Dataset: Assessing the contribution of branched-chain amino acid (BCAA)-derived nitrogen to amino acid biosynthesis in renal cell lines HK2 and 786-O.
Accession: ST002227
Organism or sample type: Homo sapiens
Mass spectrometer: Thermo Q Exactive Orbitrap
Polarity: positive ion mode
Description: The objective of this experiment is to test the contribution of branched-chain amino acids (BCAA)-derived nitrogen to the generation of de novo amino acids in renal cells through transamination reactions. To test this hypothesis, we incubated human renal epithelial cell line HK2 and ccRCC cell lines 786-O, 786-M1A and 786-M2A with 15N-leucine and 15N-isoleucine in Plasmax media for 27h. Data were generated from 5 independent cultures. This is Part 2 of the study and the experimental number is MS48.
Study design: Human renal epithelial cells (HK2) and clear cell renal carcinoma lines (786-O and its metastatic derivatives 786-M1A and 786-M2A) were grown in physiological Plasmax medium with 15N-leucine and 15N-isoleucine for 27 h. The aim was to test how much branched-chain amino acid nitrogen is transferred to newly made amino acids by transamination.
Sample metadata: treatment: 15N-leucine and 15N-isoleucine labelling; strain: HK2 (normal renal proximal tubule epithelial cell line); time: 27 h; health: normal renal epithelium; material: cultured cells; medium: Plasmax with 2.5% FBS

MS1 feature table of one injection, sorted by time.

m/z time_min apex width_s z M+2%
148.096 5.44 4.3e5 32 - -
128.143 5.46 6.5e5 6 - -
280.164 5.48 2.2e5 83 - -
483.407 5.53 1.1e5 78 - -
388.225 5.55 1.3e5 65 - -
200.200 5.61 1.2e5 68 - -
306.253 5.63 1.2e5 80 - -
235.153 5.63 1.1e5 78 - -
210.169 5.63 9.4e4 68 - -
264.158 5.66 1.6e5 65 - -
261.159 5.66 9.6e4 73 - -
125.130 5.68 1.3e6 8 1 -
210.092 5.68 1.4e5 13 - -
202.042 5.68 1.4e5 13 - -
166.107 5.70 9.5e5 18 - -
172.116 5.70 6.1e5 110 - -
126.131 5.70 3.7e5 8 - -
257.073 5.70 2.7e5 15 - -
127.086 5.70 1.7e5 88 - -
240.170 5.70 1.5e5 102 - -
444.086 5.72 2.2e5 23 - -
260.221 5.72 1.9e5 88 - -
262.123 5.72 1.4e5 54 - -
142.086 5.72 1.3e5 51 - -
118.072 5.72 1.2e5 14 - -
144.101 5.72 1.2e5 35 - -
212.130 5.72 1.0e5 7 - -
188.054 5.74 2.9e5 16 - -
166.072 5.74 2.8e5 21 - -
162.050 5.74 1.5e5 18 - -
228.268 5.74 1.1e5 36 - -
170.099 5.77 2.8e5 22 - -
193.094 5.77 2.4e5 90 - -
215.093 5.77 1.5e5 45 - -
96.080 5.77 9.9e4 14 - -
118.098 5.77 9.8e4 21 - -
126.150 5.79 2.3e5 23 - -
251.175 5.79 1.7e5 33 - -
225.122 5.79 1.1e5 27 - -
159.112 5.81 5.2e5 19 1 -
139.017 5.81 5.2e5 93 - -
173.092 5.81 4.3e5 54 - -
212.086 5.81 2.6e5 29 - -
446.082 5.81 2.4e5 19 - -
212.127 5.81 2.2e5 5 - -
203.138 5.81 2.1e5 28 - -
256.165 5.81 2.0e5 93 - -
103.124 5.81 1.8e5 19 - -
193.133 5.81 1.6e5 65 - -
456.130 5.81 1.2e5 22 - -
337.223 5.81 1.1e5 14 - -
404.299 5.81 1.1e5 23 - -
366.283 5.81 1.1e5 14 - -
172.169 5.81 1.0e5 45 - -
100.112 5.83 1.2e6 49 - -
261.120 5.83 1.1e6 147 - -
98.984 5.83 5.5e5 9 - -
232.190 5.83 3.4e5 32 - -
412.349 5.83 2.2e5 22 - -
170.117 5.83 1.5e5 14 - -
198.112 5.83 1.5e5 31 - -
223.096 5.83 1.3e5 76 - -
302.146 5.83 1.2e5 49 - -
179.127 5.83 1.0e5 51 - -
127.133 5.85 3.5e5 15 - -
452.136 5.85 3.0e5 21 1 98
212.084 5.85 2.9e5 33 - -
79.124 5.85 2.9e5 17 - -
212.062 5.85 1.6e5 19 - -
138.066 5.85 1.5e5 10 - -
600.466 5.85 9.4e4 74 - -
356.217 5.87 7.2e5 21 1 -
126.140 5.87 5.9e5 21 - -
126.130 5.87 3.0e5 13 - -
313.175 5.87 2.8e5 88 1 -
212.103 5.87 2.3e5 29 - -
289.256 5.87 2.3e5 32 - -
126.097 5.87 2.1e5 6 - -
118.089 5.87 2.0e5 19 - -
400.243 5.87 1.9e5 91 - -
342.201 5.87 1.6e5 24 - -
164.136 5.87 1.4e5 94 - -
224.127 5.87 1.2e5 19 - -
139.050 5.87 1.0e5 44 - -
260.127 5.87 9.9e4 19 - -
79.021 5.87 9.7e4 9 - -
316.283 5.89 3.1e5 46 - -
306.180 5.89 2.0e5 51 - -
125.107 5.89 1.8e5 88 - -
228.122 5.89 1.6e5 22 - -
220.177 5.89 1.4e5 5 - -
170.095 5.89 1.3e5 23 - -
126.176 5.89 1.2e5 16 - -
244.117 5.89 1.1e5 11 - -
268.153 5.89 1.0e5 10 - -
212.105 5.91 3.0e5 28 - -
158.081 5.91 1.7e5 6 - -
118.074 5.91 1.7e5 6 - -
126.144 5.91 1.3e5 18 - -
112.120 5.91 1.2e5 97 - -
183.101 5.91 1.1e5 13 - -
228.058 5.91 1.0e5 14 - -
204.113 5.91 9.5e4 9 - -
175.057 5.94 5.5e5 10 - -
213.093 5.94 2.2e5 88 - -
237.195 5.94 1.2e5 36 - -
98.983 5.96 4.1e5 5 - -
214.098 5.96 3.1e5 32 1 -
199.180 5.96 9.7e4 16 - -
394.188 5.98 1.2e5 10 - -
143.081 5.98 1.2e5 64 - -
185.128 5.98 1.2e5 10 - -
104.107 5.98 1.1e5 19 - -
98.984 6.00 5.2e5 13 - -
151.032 6.00 1.6e5 5 - -
260.185 6.00 1.0e5 13 - -
98.096 6.00 9.4e4 11 - -
152.128 6.02 1.7e5 20 - -
89.059 6.02 1.3e5 11 - -
383.216 6.02 1.1e5 38 - -
344.226 6.04 1.0e5 13 - -
80.049 6.04 9.4e4 33 - -
94.065 6.06 1.4e5 50 - -
81.044 6.08 3.0e5 155 - -
292.034 6.08 1.7e5 6 - -
97.039 6.08 1.6e5 26 - -
115.075 6.08 1.4e5 9 - -
89.071 6.12 2.9e5 5 - -
192.074 6.12 2.3e5 10 - -
111.117 6.14 9.4e5 25 - -
446.064 6.14 2.8e5 15 - -
86.096 6.14 1.2e5 10 - -
114.128 6.16 3.3e5 14 - -
537.164 6.16 2.6e5 11 - -
428.238 6.16 1.1e5 10 - -
335.052 6.16 9.5e4 9 - -
444.067 6.19 7.3e5 29 - -
122.096 6.19 3.2e5 10 - -
232.136 6.19 2.9e5 22 - -
108.081 6.19 2.0e5 14 - -
116.086 6.21 1.2e6 18 - -
309.147 6.21 1.2e6 28 1 -
232.130 6.21 3.1e5 6 - -
244.093 6.23 5.0e5 47 - -
288.224 6.23 3.9e5 9 - -
355.037 6.23 2.4e5 20 - -
117.061 6.25 3.5e5 13 - -
154.026 6.25 3.2e5 6 - -
98.060 6.27 2.8e5 11 - -
562.408 6.27 1.5e5 24 - -
253.115 6.29 1.0e6 19 - -
158.094 6.29 3.4e5 18 - -
82.052 6.29 2.7e5 9 - -
275.097 6.29 1.3e5 15 - -
91.988 6.29 9.5e4 23 - -
98.984 6.31 3.9e5 8 - -
90.091 6.31 2.7e5 13 - -
100.112 6.33 1.1e6 37 - -
442.070 6.33 8.3e5 30 - -
117.062 6.33 4.0e5 11 - -
329.153 6.33 2.9e5 20 - -
328.153 6.35 3.2e5 14 - -
282.119 6.35 1.6e5 18 - -
252.158 6.35 1.6e5 28 - -
328.162 6.38 7.2e5 27 - -
368.165 6.38 3.3e5 8 - -
116.034 6.40 1.2e6 8 - -
117.076 6.40 1.1e6 19 - -
333.055 6.40 4.1e5 9 - -
214.098 6.40 3.3e5 38 - -
217.992 6.40 2.8e5 10 - -
468.388 6.40 2.6e5 13 - -
272.024 6.40 1.2e5 15 - -
98.984 6.42 4.4e5 6 - -
158.100 6.42 4.2e5 24 - -
119.072 6.42 3.5e5 22 - -
297.079 6.42 2.8e5 17 - -
424.362 6.42 2.7e5 19 - -
289.256 6.42 1.3e5 16 - -
496.419 6.42 1.1e5 9 - -
254.118 6.42 1.0e5 15 - -
277.947 6.42 1.0e5 13 - -
392.286 6.42 9.5e4 16 - -
88.075 6.44 6.0e5 20 - -
275.951 6.44 2.8e5 11 - -
117.080 6.44 2.5e5 13 - -
116.103 6.46 7.8e5 10 - -
452.393 6.46 2.3e5 10 - -
98.984 6.48 5.6e5 8 - -
306.180 6.48 2.1e5 10 - -
614.482 6.48 1.2e5 10 - -
191.163 6.50 2.5e5 38 - -
198.185 6.50 2.0e5 5 - -
232.190 6.50 1.9e5 23 - -
88.112 6.52 2.4e5 50 - -
316.284 6.52 2.1e5 20 - -
158.081 6.52 1.7e5 14 - -
151.111 6.52 1.7e5 9 - -
111.117 6.55 9.1e5 9 - -
113.107 6.55 6.7e5 20 - -
276.195 6.55 3.2e5 29 1 -
346.030 6.55 2.1e5 10 - -
215.094 6.55 1.9e5 24 - -
101.107 6.55 1.7e5 11 - -
198.010 6.57 4.8e5 63 - -
80.948 6.57 3.5e5 18 - -
256.164 6.57 1.6e5 20 - -
185.128 6.57 1.5e5 23 - -
251.175 6.57 1.5e5 14 - -
174.992 6.57 1.4e5 33 - -
240.141 6.59 4.9e5 34 - -
252.996 6.59 4.8e5 38 - -
140.010 6.59 2.8e5 34 - -
146.980 6.59 2.2e5 25 - -
193.133 6.59 1.6e5 23 - -
264.158 6.59 1.4e5 16 - -
194.117 6.61 2.9e5 23 - -
86.060 6.61 2.2e5 14 - -
172.096 6.61 2.0e5 18 - -
136.061 6.61 1.7e5 26 - -
89.059 6.61 1.6e5 16 - -
105.074 6.61 1.5e5 19 - -
207.158 6.61 1.4e5 44 - -
257.148 6.61 1.3e5 9 - -
198.112 6.61 1.2e5 9 - -
98.984 6.63 5.6e5 25 - -
212.104 6.63 2.3e5 18 - -
280.164 6.63 1.5e5 15 - -
538.161 6.63 1.5e5 5 - -
203.052 6.63 1.5e5 9 - -
128.143 6.63 1.4e5 15 - -
188.070 6.63 1.4e5 20 - -
202.180 6.63 1.3e5 25 - -
163.053 6.63 1.2e5 16 - -
218.110 6.63 1.0e5 11 - -
261.089 6.63 1.0e5 10 - -
247.166 6.63 1.0e5 11 - -
314.778 6.63 9.6e4 18 - -
116.143 6.65 3.2e5 12 - -
332.184 6.65 3.0e5 20 - -
127.140 6.65 1.3e5 16 - -
206.101 6.65 1.3e5 14 - -
190.049 6.65 1.1e5 21 - -
146.081 6.65 1.1e5 9 - -
262.143 6.65 1.1e5 18 - -
155.046 6.65 1.0e5 21 - -
205.097 6.67 2.0e5 19 - -
284.098 6.67 1.3e5 11 - -
125.070 6.67 1.3e5 30 - -
128.107 6.67 1.3e5 21 - -
540.445 6.67 1.1e5 21 - -
212.084 6.69 2.7e5 23 - -
212.105 6.69 2.1e5 21 - -
204.086 6.71 1.7e5 24 - -
125.107 6.71 1.1e5 16 - -
308.090 6.71 1.1e5 8 - -
198.862 6.71 1.0e5 13 - -
112.120 6.71 9.9e4 6 - -
114.127 6.73 2.7e5 18 - -
180.086 6.73 1.7e5 20 - -
346.998 6.73 1.1e5 13 - -
212.085 6.75 2.4e5 23 - -
177.054 6.75 1.6e5 30 - -
117.091 6.75 1.1e5 11 - -
275.257 6.75 9.9e4 21 - -
502.014 6.77 1.5e5 21 - -
165.113 6.77 1.1e5 24 - -
104.070 6.80 1.2e6 9 - -
313.982 6.80 1.4e5 24 - -
212.125 6.80 1.1e5 25 - -
212.109 6.80 9.8e4 10 - -
126.136 6.82 7.8e5 18 - -
302.070 6.82 2.7e5 26 - -
611.183 6.82 1.2e5 19 - -
473.552 6.82 1.2e5 21 - -
398.005 6.82 9.5e4 24 - -
102.127 6.84 4.5e5 28 - -
162.054 6.84 2.8e5 8 - -
400.243 6.84 1.4e5 30 - -
380.047 6.84 1.2e5 13 - -
212.062 6.84 1.1e5 20 - -
300.201 6.84 1.1e5 11 - -
114.055 6.84 1.0e5 14 - -
127.086 6.84 9.5e4 14 - -
115.094 6.86 1.6e5 24 - -
507.043 6.86 1.4e5 21 - -
365.549 6.86 1.1e5 10 - -
364.341 6.86 1.1e5 18 - -
439.381 6.86 1.0e5 23 - -
236.112 6.88 1.4e5 46 - -
132.101 6.88 1.4e5 23 - -
138.066 6.88 1.3e5 6 - -
341.007 6.90 1.9e5 35 - -
78.785 6.90 1.5e5 35 - -
230.046 6.90 1.3e5 11 - -
235.153 6.90 9.7e4 23 - -
342.043 6.92 1.3e6 40 - -
343.004 6.92 2.6e5 43 - -
724.011 6.92 1.8e5 24 - -
152.128 6.92 1.6e5 19 - -
101.115 6.92 1.4e5 8 - -
254.993 6.92 1.1e5 6 - -
344.226 6.92 9.8e4 8 - -
720.016 6.94 5.9e5 53 - -
162.098 6.94 5.4e5 8 - -
537.164 6.94 2.0e5 26 - -
417.553 6.94 1.7e5 24 - -
553.555 6.94 1.6e5 16 - -
549.063 6.94 1.5e5 20 - -
162.070 6.94 1.2e5 9 - -
336.310 6.94 1.2e5 14 - -
139.015 6.94 1.1e5 20 - -
608.056 6.96 3.5e5 8 - -
99.055 6.96 1.9e5 5 - -
162.076 6.96 1.5e5 9 - -
551.560 6.96 1.4e5 4 - -
311.547 6.98 2.3e5 9 - -
708.071 6.98 1.8e5 13 - -
666.052 6.98 1.8e5 16 - -
504.011 6.98 1.8e5 31 - -
554.554 6.98 1.6e5 9 - -
79.673 6.98 1.6e5 36 - -
102.091 7.00 1.1e6 15 1 -
283.049 7.00 8.5e5 39 - -
714.026 7.00 3.5e5 48 - -
364.551 7.00 2.0e5 14 - -
164.136 7.00 1.8e5 14 - -
392.050 7.00 1.7e5 5 - -
337.050 7.00 1.4e5 21 - -
718.056 7.02 8.5e5 28 - -
603.064 7.02 7.4e5 31 - -
389.055 7.02 6.4e5 35 - -
716.022 7.02 6.2e5 50 - -
122.081 7.02 5.6e5 18 - -
397.043 7.02 3.0e5 20 - -
122.096 7.02 2.1e5 10 - -
87.044 7.02 1.7e5 6 - -
506.007 7.02 1.7e5 19 - -
366.547 7.02 1.5e5 13 - -
606.059 7.05 3.6e5 26 - -
180.159 7.05 2.6e5 41 - -
125.090 7.05 1.9e5 13 - -
442.058 7.07 1.2e6 38 - -
662.058 7.07 8.1e5 35 - -
550.061 7.07 7.4e5 25 - -
656.067 7.07 5.9e5 31 - -
664.055 7.07 4.1e5 26 - -
79.007 7.07 3.3e5 36 - -
654.070 7.07 2.0e5 15 - -
718.019 7.09 8.0e5 54 - -
162.095 7.09 6.6e5 5 - -
556.053 7.09 5.8e5 26 1 -
447.050 7.09 3.5e5 30 - -
445.053 7.09 3.3e5 26 - -
79.451 7.09 3.1e5 38 - -
345.001 7.09 2.4e5 11 - -
526.555 7.09 1.8e5 6 - -
177.043 7.11 1.0e6 38 - -
658.064 7.11 1.0e6 39 - -
450.046 7.11 8.6e5 39 - -
551.059 7.11 8.4e5 28 - -
502.049 7.11 1.8e5 26 - -
449.047 7.11 1.7e5 18 - -
393.049 7.13 1.3e6 36 - -
495.061 7.13 1.1e6 36 - -
723.049 7.13 4.6e5 30 - -
419.550 7.13 3.1e5 15 - -
200.007 7.13 2.5e5 39 - -
601.066 7.13 1.9e5 9 - -
79.671 7.13 1.5e5 35 - -
605.061 7.15 1.3e6 33 - -
607.059 7.15 1.3e6 35 1 64
553.057 7.15 1.3e6 23 - -
660.061 7.15 1.2e6 29 - -
505.046 7.15 6.7e5 28 - -
418.552 7.15 4.5e5 9 - -
79.229 7.15 4.2e5 36 - -
611.052 7.15 4.0e5 21 - -
79.227 7.15 3.6e5 35 - -
604.063 7.15 3.2e5 13 - -
79.449 7.15 2.6e5 36 - -
287.043 7.17 1.1e6 36 - -
179.040 7.17 9.8e5 36 - -
555.054 7.17 7.9e5 23 - -
395.046 7.17 7.5e5 34 - -
722.013 7.17 4.1e5 45 - -
339.047 7.17 3.8e5 5 - -
289.040 7.17 3.1e5 41 - -
79.005 7.17 2.7e5 36 - -
393.037 7.17 1.5e5 6 - -
78.784 7.17 1.4e5 36 - -
365.549 7.17 1.0e5 10 - -
181.037 7.19 4.3e5 4 - -
156.983 7.19 3.4e5 60 - -
344.041 7.19 2.8e5 34 - -
472.553 7.19 2.8e5 10 - -
452.043 7.19 2.6e5 30 - -
144.065 7.19 2.2e5 9 - -
232.043 7.19 1.9e5 34 - -
443.056 7.19 1.8e5 16 - -
